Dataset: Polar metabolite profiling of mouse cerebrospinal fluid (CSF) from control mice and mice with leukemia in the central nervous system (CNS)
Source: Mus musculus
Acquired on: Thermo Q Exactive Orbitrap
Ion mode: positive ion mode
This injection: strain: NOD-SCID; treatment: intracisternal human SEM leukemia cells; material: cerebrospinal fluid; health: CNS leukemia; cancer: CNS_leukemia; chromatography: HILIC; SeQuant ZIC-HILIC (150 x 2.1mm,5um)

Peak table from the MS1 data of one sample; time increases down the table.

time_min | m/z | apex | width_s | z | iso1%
4.13 | 428.950 | 2.0e5 | 27 | - | -
4.13 | 369.109 | 1.7e5 | 25 | - | -
4.13 | 182.045 | 1.5e5 | 11 | - | -
4.16 | 112.050 | 8.4e5 | 19 | - | -
4.16 | 245.149 | 2.4e5 | 47 | - | -
4.16 | 332.116 | 1.8e5 | 13 | - | -
4.18 | 74.060 | 2.3e6 | 14 | - | -
4.18 | 199.071 | 7.5e5 | 70 | - | -
4.18 | 143.074 | 6.4e5 | 16 | - | -
4.18 | 141.102 | 4.9e5 | 14 | - | -
4.18 | 502.003 | 2.3e5 | 8 | - | -
4.18 | 284.060 | 2.2e5 | 24 | - | -
4.18 | 139.058 | 2.1e5 | 22 | - | -
4.18 | 312.070 | 1.8e5 | 32 | - | -
4.18 | 291.118 | 1.7e5 | 9 | - | -
4.21 | 107.060 | 1.5e6 | 8 | - | -
4.21 | 352.065 | 3.3e5 | 17 | - | -
4.21 | 869.942 | 2.7e5 | 33 | - | -
4.21 | 218.065 | 2.2e5 | 32 | - | -
4.21 | 98.060 | 1.5e5 | 14 | - | -
4.24 | 260.076 | 7.5e5 | 98 | - | -
4.24 | 257.087 | 7.1e5 | 66 | - | -
4.24 | 126.066 | 2.9e5 | 32 | - | -
4.24 | 180.078 | 2.5e5 | 17 | - | -
4.24 | 180.076 | 2.2e5 | 19 | - | -
4.24 | 143.098 | 1.6e5 | 14 | - | -
4.26 | 143.075 | 1.3e6 | 16 | - | -
4.26 | 331.130 | 4.5e5 | 16 | - | -
4.26 | 185.044 | 4.1e5 | 24 | - | -
4.26 | 282.060 | 3.4e5 | 40 | - | -
4.26 | 355.074 | 3.3e5 | 16 | - | -
4.26 | 401.082 | 3.0e5 | 57 | - | -
4.26 | 328.113 | 2.8e5 | 40 | - | -
4.26 | 143.070 | 2.1e5 | 11 | - | -
4.26 | 284.196 | 2.0e5 | 13 | - | -
4.26 | 400.243 | 2.0e5 | 19 | - | -
4.26 | 335.053 | 1.9e5 | 28 | - | -
4.26 | 94.052 | 1.3e5 | 25 | - | -
4.29 | 314.134 | 1.8e5 | 11 | - | -
4.29 | 187.096 | 1.8e5 | 9 | - | -
4.29 | 358.112 | 1.5e5 | 44 | - | -
4.31 | 203.055 | 1.9e6 | 36 | 1 | 13
4.31 | 410.939 | 1.2e6 | 63 | - | -
4.31 | 175.079 | 8.9e5 | 30 | - | -
4.31 | 242.065 | 7.7e5 | 62 | - | -
4.31 | 262.201 | 6.4e5 | 13 | - | -
4.31 | 300.071 | 5.8e5 | 28 | - | -
4.31 | 221.121 | 5.1e5 | 97 | - | -
4.31 | 842.950 | 4.7e5 | 49 | 1 | 69
4.31 | 164.055 | 2.5e5 | 6 | - | -
4.31 | 80.049 | 2.1e5 | 47 | - | -
4.31 | 112.063 | 2.0e5 | 28 | - | -
4.31 | 186.089 | 2.0e5 | 17 | - | -
4.31 | 289.102 | 1.8e5 | 100 | - | -
4.31 | 286.110 | 1.7e5 | 14 | - | -
4.31 | 134.117 | 1.7e5 | 11 | - | -
4.31 | 169.049 | 1.4e5 | 17 | - | -
4.34 | 271.092 | 1.1e6 | 43 | - | -
4.34 | 151.086 | 1.1e6 | 76 | - | -
4.34 | 145.085 | 9.4e5 | 22 | - | -
4.34 | 303.070 | 7.3e5 | 19 | - | -
4.34 | 143.089 | 6.3e5 | 21 | - | -
4.34 | 302.086 | 5.0e5 | 46 | - | -
4.34 | 238.092 | 4.1e5 | 21 | - | -
4.34 | 214.118 | 4.0e5 | 44 | - | -
4.34 | 247.081 | 3.6e5 | 41 | - | -
4.34 | 257.186 | 3.3e5 | 38 | - | -
4.34 | 266.113 | 2.4e5 | 17 | - | -
4.34 | 168.089 | 1.9e5 | 67 | - | -
4.37 | 449.967 | 5.3e5 | 38 | - | -
4.37 | 139.039 | 4.1e5 | 27 | - | -
4.37 | 602.019 | 4.0e5 | 16 | 1 | 47
4.37 | 143.037 | 2.8e5 | 19 | - | -
4.37 | 145.985 | 2.6e5 | 21 | - | -
4.37 | 82.052 | 1.9e5 | 35 | - | -
4.37 | 143.094 | 1.6e5 | 11 | - | -
4.37 | 282.096 | 1.5e5 | 16 | - | -
4.39 | 157.049 | 9.6e5 | 22 | - | -
4.39 | 287.076 | 9.3e5 | 11 | - | -
4.39 | 491.982 | 3.8e5 | 74 | - | -
4.39 | 269.076 | 3.6e5 | 17 | - | -
4.39 | 296.112 | 2.4e5 | 25 | - | -
4.39 | 269.065 | 2.1e5 | 9 | - | -
4.39 | 440.148 | 1.8e5 | 9 | - | -
4.39 | 220.109 | 1.4e5 | 24 | - | -
4.39 | 179.062 | 1.4e5 | 11 | - | -
4.42 | 144.078 | 1.9e6 | 22 | - | -
4.42 | 112.039 | 1.7e6 | 24 | - | -
4.42 | 218.138 | 1.6e6 | 32 | 1 | 16
4.42 | 187.071 | 1.2e6 | 16 | - | -
4.42 | 143.035 | 5.0e5 | 21 | - | -
4.42 | 121.069 | 4.2e5 | 11 | - | -
4.42 | 221.058 | 3.8e5 | 22 | - | -
4.42 | 570.047 | 3.7e5 | 16 | - | -
4.42 | 271.128 | 2.8e5 | 19 | - | -
4.42 | 210.076 | 2.7e5 | 55 | - | -
4.42 | 143.053 | 2.6e5 | 59 | - | -
4.42 | 315.070 | 1.8e5 | 9 | - | -
4.42 | 298.120 | 1.7e5 | 9 | - | -
4.42 | 236.112 | 1.5e5 | 16 | - | -
4.42 | 313.119 | 1.3e5 | 22 | - | -
4.45 | 107.060 | 2.2e6 | 17 | - | -
4.45 | 164.092 | 8.7e5 | 27 | - | -
4.45 | 245.076 | 5.0e5 | 36 | - | -
4.45 | 284.075 | 4.2e5 | 41 | - | -
4.45 | 175.108 | 3.3e5 | 41 | - | -
4.45 | 444.031 | 3.2e5 | 25 | - | -
4.45 | 163.050 | 1.8e5 | 19 | - | -
4.45 | 167.034 | 1.6e5 | 13 | - | -
4.45 | 263.123 | 1.5e5 | 8 | - | -
4.45 | 270.109 | 1.4e5 | 22 | - | -
4.45 | 127.058 | 1.3e5 | 16 | - | -
4.47 | 814.932 | 2.2e6 | 103 | 1 | 39
4.47 | 126.074 | 1.7e6 | 35 | - | -
4.47 | 143.077 | 1.4e6 | 14 | - | -
4.47 | 841.947 | 1.1e6 | 54 | - | -
4.47 | 184.108 | 9.1e5 | 57 | - | -
4.47 | 258.060 | 2.7e5 | 43 | - | -
4.47 | 223.107 | 2.7e5 | 14 | - | -
4.47 | 112.112 | 2.6e5 | 25 | - | -
4.47 | 215.074 | 2.1e5 | 14 | - | -
4.47 | 115.086 | 1.9e5 | 8 | - | -
4.47 | 125.075 | 1.9e5 | 25 | - | -
4.47 | 531.063 | 1.6e5 | 9 | - | -
4.47 | 209.055 | 1.5e5 | 49 | - | -
4.47 | 90.108 | 1.5e5 | 8 | - | -
4.50 | 327.118 | 5.9e5 | 28 | - | -
4.50 | 294.112 | 3.4e5 | 22 | - | -
4.50 | 378.075 | 1.4e5 | 8 | - | -
4.53 | 295.109 | 1.4e6 | 24 | - | -
4.53 | 150.076 | 2.8e5 | 13 | - | -
4.53 | 178.071 | 2.6e5 | 46 | - | -
4.53 | 126.068 | 2.0e5 | 24 | - | -
4.53 | 296.075 | 2.0e5 | 55 | - | -
4.53 | 367.076 | 1.6e5 | 30 | - | -
4.53 | 137.046 | 1.5e5 | 14 | - | -
4.55 | 166.072 | 1.6e6 | 19 | - | -
4.55 | 243.049 | 9.4e5 | 14 | - | -
4.55 | 122.060 | 3.5e5 | 19 | - | -
4.55 | 299.104 | 2.4e5 | 16 | - | -
4.55 | 210.133 | 2.2e5 | 22 | - | -
4.55 | 356.097 | 2.0e5 | 36 | - | -
4.55 | 167.045 | 1.9e5 | 35 | - | -
4.55 | 223.071 | 1.9e5 | 48 | - | -
4.55 | 231.069 | 1.9e5 | 13 | - | -
4.55 | 143.154 | 1.4e5 | 16 | - | -
4.55 | 814.973 | 1.3e5 | 11 | - | -
4.58 | 286.091 | 2.5e6 | 52 | 1 | 16
4.58 | 224.055 | 9.9e5 | 38 | - | -
4.58 | 288.126 | 5.0e5 | 33 | - | -
4.58 | 115.063 | 4.9e5 | 16 | - | -
4.58 | 114.070 | 2.8e5 | 13 | - | -
4.58 | 356.108 | 2.0e5 | 57 | - | -
4.58 | 168.174 | 1.6e5 | 13 | - | -
4.58 | 299.086 | 1.6e5 | 14 | - | -
4.58 | 328.113 | 1.3e5 | 10 | - | -
4.60 | 158.081 | 1.2e6 | 130 | - | -
4.60 | 129.104 | 1.1e6 | 6 | - | -
4.60 | 128.034 | 9.6e5 | 22 | - | -
4.60 | 258.169 | 8.8e5 | 13 | - | -
4.60 | 413.099 | 2.4e5 | 17 | - | -
4.60 | 124.076 | 1.7e5 | 10 | - | -
4.60 | 350.107 | 1.7e5 | 29 | - | -
4.60 | 401.070 | 1.6e5 | 21 | - | -
4.60 | 152.070 | 1.4e5 | 16 | - | -
4.63 | 164.082 | 7.8e5 | 14 | - | -
4.63 | 114.062 | 2.6e5 | 13 | - | -
4.63 | 125.066 | 1.8e5 | 10 | - | -
4.66 | 136.039 | 2.1e5 | 33 | - | -
4.68 | 278.086 | 2.6e6 | 19 | 1 | 13
4.68 | 140.143 | 5.4e5 | 17 | - | -
4.68 | 305.086 | 2.8e5 | 35 | - | -
4.68 | 420.956 | 1.6e5 | 55 | - | -
4.68 | 397.123 | 1.5e5 | 46 | - | -
4.68 | 213.106 | 1.4e5 | 10 | - | -
4.71 | 157.061 | 1.9e6 | 22 | 1 | 8
4.74 | 149.071 | 2.1e6 | 17 | - | -
4.74 | 216.086 | 1.4e6 | 100 | - | -
4.74 | 192.077 | 2.3e5 | 36 | - | -
4.74 | 132.102 | 2.1e5 | 16 | - | -
4.74 | 457.144 | 2.0e5 | 32 | - | -
4.74 | 201.077 | 1.7e5 | 11 | - | -
4.74 | 98.060 | 1.4e5 | 6 | - | -
4.74 | 245.084 | 1.4e5 | 25 | - | -
4.74 | 225.058 | 1.2e5 | 17 | - | -
4.74 | 413.777 | 1.2e5 | 10 | - | -
4.76 | 241.154 | 2.0e6 | 32 | 1 | 14
4.76 | 334.112 | 1.1e6 | 35 | - | -
4.76 | 304.101 | 6.8e5 | 35 | - | -
4.76 | 272.076 | 5.5e5 | 44 | - | -
4.76 | 298.114 | 2.7e5 | 17 | - | -
4.76 | 186.087 | 1.9e5 | 21 | - | -
4.76 | 182.044 | 1.5e5 | 60 | - | -
4.79 | 322.112 | 3.2e5 | 33 | - | -
4.79 | 576.003 | 3.1e5 | 17 | - | -
4.79 | 227.113 | 2.5e5 | 16 | - | -
4.79 | 181.053 | 2.1e5 | 16 | - | -
4.79 | 154.073 | 1.9e5 | 32 | - | -
4.79 | 281.112 | 1.8e5 | 29 | - | -
4.79 | 259.044 | 1.7e5 | 22 | - | -
